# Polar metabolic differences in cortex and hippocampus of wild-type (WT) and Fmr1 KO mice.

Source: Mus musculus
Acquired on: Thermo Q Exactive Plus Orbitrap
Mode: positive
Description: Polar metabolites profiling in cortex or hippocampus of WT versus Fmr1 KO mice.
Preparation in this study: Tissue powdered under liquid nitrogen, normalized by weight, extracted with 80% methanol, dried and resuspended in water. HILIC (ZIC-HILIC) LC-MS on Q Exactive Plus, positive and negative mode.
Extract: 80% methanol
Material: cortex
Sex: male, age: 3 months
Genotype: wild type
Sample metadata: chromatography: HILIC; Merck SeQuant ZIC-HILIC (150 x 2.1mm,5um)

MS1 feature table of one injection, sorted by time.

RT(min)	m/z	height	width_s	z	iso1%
11.36	840.850	1.3e5	13	-	-
11.36	800.713	1.3e5	23	-	-
11.36	931.998	1.2e5	12	2	93
11.36	931.720	1.1e5	13	-	-
11.36	930.607	1.1e5	25	2	171
11.36	109.875	8.1e4	15	-	-
11.36	89.060	7.3e4	31	-	-
11.38	606.084	4.2e5	17	1	19
11.38	840.750	3.3e5	12	-	-
11.38	989.173	3.0e5	12	-	-
11.38	935.884	2.7e5	9	-	-
11.38	883.628	2.7e5	13	-	-
11.38	800.524	2.6e5	20	-	-
11.38	989.759	2.3e5	17	-	-
11.38	840.799	2.3e5	12	-	-
11.38	936.219	2.2e5	12	-	-
11.38	985.936	2.2e5	15	-	-
11.38	987.992	2.2e5	10	-	-
11.38	840.899	2.1e5	10	-	-
11.38	886.892	2.0e5	13	-	-
11.38	800.571	1.7e5	19	-	-
11.38	884.313	1.7e5	13	-	-
11.38	990.700	1.6e5	23	-	-
11.38	800.618	1.5e5	19	-	-
11.38	991.172	1.5e5	20	-	-
11.38	233.149	1.5e5	15	-	-
11.38	103.746	1.3e5	22	-	-
11.38	103.753	1.2e5	20	-	-
11.38	928.828	1.2e5	9	-	-
11.38	103.740	1.1e5	20	-	-
11.38	171.100	7.5e4	19	-	-
11.40	884.472	6.1e5	25	-	-
11.40	934.220	4.0e5	16	-	-
11.40	840.349	3.2e5	22	-	-
11.40	989.818	2.4e5	17	-	-
11.40	527.034	2.0e5	17	-	-
11.40	935.940	2.0e5	16	-	-
11.40	930.384	1.7e5	12	3	85
11.40	931.826	1.6e5	17	-	-
11.40	984.937	1.6e5	17	-	-
11.40	934.718	1.6e5	23	-	-
11.40	284.043	1.5e5	9	-	-
11.40	939.217	1.4e5	12	-	-
11.40	330.073	1.3e5	20	-	-
11.40	839.550	1.1e5	17	-	-
11.40	881.786	9.7e4	10	-	-
11.40	144.138	9.5e4	54	-	-
11.43	215.154	6.4e5	9	-	-
11.43	932.608	3.7e5	15	-	-
11.43	983.995	1.3e5	9	-	-
11.48	191.139	2.7e5	20	-	-
11.48	234.077	2.0e5	51	-	-
11.48	934.773	1.9e5	12	-	-
11.50	792.569	6.4e5	17	-	-
11.50	716.130	4.8e5	14	-	-
11.50	672.576	4.7e5	19	-	-
11.50	218.150	2.9e5	20	-	-
11.50	715.355	2.8e5	7	-	-
11.50	740.131	2.7e5	16	-	-
11.50	653.000	2.4e5	13	-	-
11.53	739.765	7.0e5	10	-	-
11.53	652.911	5.8e5	13	-	-
11.53	672.697	4.9e5	20	-	-
11.53	792.497	4.8e5	9	-	-
11.53	672.789	4.3e5	12	-	-
11.53	715.514	4.0e5	7	-	-
11.53	964.734	3.6e5	12	-	-
11.53	672.091	3.1e5	17	-	-
11.53	887.476	2.7e5	14	-	-
11.53	853.419	2.6e5	22	-	-
11.53	924.410	2.5e5	20	-	-
11.53	986.054	1.3e5	7	-	-
11.55	765.481	6.9e5	6	-	-
11.55	792.605	6.5e5	10	-	-
11.55	765.378	6.2e5	13	-	-
11.55	853.458	5.9e5	9	-	-
11.55	821.887	5.9e5	10	-	-
11.55	652.971	5.2e5	10	-	-
11.55	715.869	5.2e5	17	-	-
11.55	653.030	4.9e5	12	-	-
11.55	853.574	4.8e5	9	-	-
11.55	765.205	4.8e5	12	-	-
11.55	716.192	4.0e5	17	-	-
11.55	924.537	3.7e5	6	-	-
11.55	740.034	3.6e5	16	-	-
11.55	853.497	3.4e5	19	-	-
11.55	887.678	3.3e5	13	-	-
11.55	715.548	3.2e5	7	-	-
11.55	766.033	3.1e5	7	-	-
11.55	672.273	3.1e5	10	3	188
11.55	634.286	3.0e5	9	-	-
11.55	924.454	2.6e5	12	-	-
11.55	740.100	2.6e5	10	-	-
11.55	715.804	2.4e5	23	-	-
11.55	715.418	2.4e5	19	-	-
11.55	716.648	2.2e5	12	-	-
11.55	652.823	2.1e5	20	-	-
11.57	792.641	7.1e5	10	-	-
11.57	116.071	7.0e5	26	-	-
11.57	652.882	6.9e5	10	-	-
